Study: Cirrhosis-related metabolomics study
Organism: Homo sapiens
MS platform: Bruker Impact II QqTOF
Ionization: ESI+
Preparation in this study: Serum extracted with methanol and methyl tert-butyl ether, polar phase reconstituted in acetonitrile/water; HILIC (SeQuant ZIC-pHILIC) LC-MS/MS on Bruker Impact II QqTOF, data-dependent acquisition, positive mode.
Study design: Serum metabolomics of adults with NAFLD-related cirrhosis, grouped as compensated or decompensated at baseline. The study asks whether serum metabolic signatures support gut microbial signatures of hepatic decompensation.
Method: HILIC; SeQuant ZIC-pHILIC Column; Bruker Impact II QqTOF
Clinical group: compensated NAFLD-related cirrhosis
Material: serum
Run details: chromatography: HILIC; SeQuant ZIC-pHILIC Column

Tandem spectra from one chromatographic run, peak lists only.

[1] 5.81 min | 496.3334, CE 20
m/z          Abund
184.074      100
496.341      86
104.107      58
185.077      5
478.330      5
86.096       3
105.111      3
494.325      2

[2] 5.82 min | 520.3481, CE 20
m/z          Abund
184.074      100
104.107      65
520.341      63
185.077      5
502.329      3
86.096       3
105.110      3
504.345      2

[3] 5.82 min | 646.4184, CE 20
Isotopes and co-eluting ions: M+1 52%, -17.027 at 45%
m/z          Abund
399.325      100
417.335      61
381.313      60
184.074      59
415.323      49
646.422      43
629.386      36
453.359      28
400.329      28
418.343      24
382.317      21
416.324      21
575.355      20
611.384      19
630.395      19

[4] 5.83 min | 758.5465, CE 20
m/z          Abund
184.074      100
756.554      6
89.060       6
185.076      6
133.085      2

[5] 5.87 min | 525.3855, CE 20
m/z          Abund
184.074      100
104.107      76
523.358      32
522.355      12
185.077      9
105.111      7
506.360      6
86.096       4
507.365      2

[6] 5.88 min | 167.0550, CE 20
m/z          Abund
167.057      100

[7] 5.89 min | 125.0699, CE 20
m/z          Abund
125.071      100
84.044       71

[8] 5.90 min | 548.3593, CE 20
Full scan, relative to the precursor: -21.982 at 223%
m/z          Abund
546.354      100
184.074      51
104.108      42
545.342      10
528.346      5
105.110      4
86.097       3
185.077      3

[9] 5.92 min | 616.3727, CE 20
m/z          Abund
616.367      100

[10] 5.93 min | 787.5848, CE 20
m/z          Abund
184.073      100
785.587      39
784.585      34
185.077      6

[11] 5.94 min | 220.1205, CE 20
m/z          Abund
90.055       100

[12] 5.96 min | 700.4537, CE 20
m/z          Abund
184.074      100
185.077      3

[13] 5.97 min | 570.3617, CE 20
m/z          Abund
568.342      100
184.074      63
104.107      57
570.353      47

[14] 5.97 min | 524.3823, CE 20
m/z          Abund
184.074      100
104.107      71
522.356      59
185.077      8
105.110      5
506.360      4
86.096       4
521.344      3
504.344      3
258.110      2

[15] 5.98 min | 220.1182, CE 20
m/z          Abund
90.055       100

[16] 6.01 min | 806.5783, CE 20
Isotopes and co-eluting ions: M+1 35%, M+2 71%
m/z          Abund
806.568      100
184.073      80

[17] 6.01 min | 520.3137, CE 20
m/z          Abund
184.074      100
104.107      70
185.077      5
502.330      4
105.110      3
86.096       3
504.345      2
258.110      2

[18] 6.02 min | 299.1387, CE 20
m/z          Abund
299.139      100
255.112      90

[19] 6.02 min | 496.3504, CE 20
m/z          Abund
184.073      100
104.107      60
478.329      5
185.077      5
105.110      3
86.096       3
494.325      2

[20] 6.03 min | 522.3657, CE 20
m/z          Abund
184.074      100
104.107      65
520.341      43
185.078      5
105.110      3
86.096       3
502.331      3

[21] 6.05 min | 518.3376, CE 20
m/z          Abund
184.074      100
104.107      80
502.331      7
185.077      5
86.097       4
105.110      3
258.110      2

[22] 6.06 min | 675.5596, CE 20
m/z          Abund
184.074      100
673.532      7
185.078      4

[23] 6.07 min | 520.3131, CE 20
m/z          Abund
184.074      100
104.107      69
185.077      5
105.111      4
502.329      3
86.097       3
504.345      2

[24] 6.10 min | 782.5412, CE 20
m/z          Abund
184.074      100
780.558      8
496.341      5

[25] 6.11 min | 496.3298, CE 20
m/z          Abund
184.074      100
104.107      63
478.331      5
185.077      5
105.110      3
86.096       3
494.326      2

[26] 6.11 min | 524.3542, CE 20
m/z          Abund
184.074      100
104.107      74
522.356      61
185.077      7
105.111      6
86.097       4
506.362      4
504.346      3
521.345      3
258.110      2

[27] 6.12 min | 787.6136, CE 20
m/z          Abund
184.074      100
785.588      55
787.605      49
784.586      39
185.075      8

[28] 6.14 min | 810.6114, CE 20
m/z          Abund
184.073      100
810.600      69
808.581      58
807.572      21
496.341      13

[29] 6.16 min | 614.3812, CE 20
m/z          Abund
204.087      100
138.056      83
520.506      60
403.320      49
385.308      49

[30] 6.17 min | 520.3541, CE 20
m/z          Abund
184.074      100
104.107      75
185.077      5
86.097       4
502.331      3
105.111      3
504.346      3
258.110      2
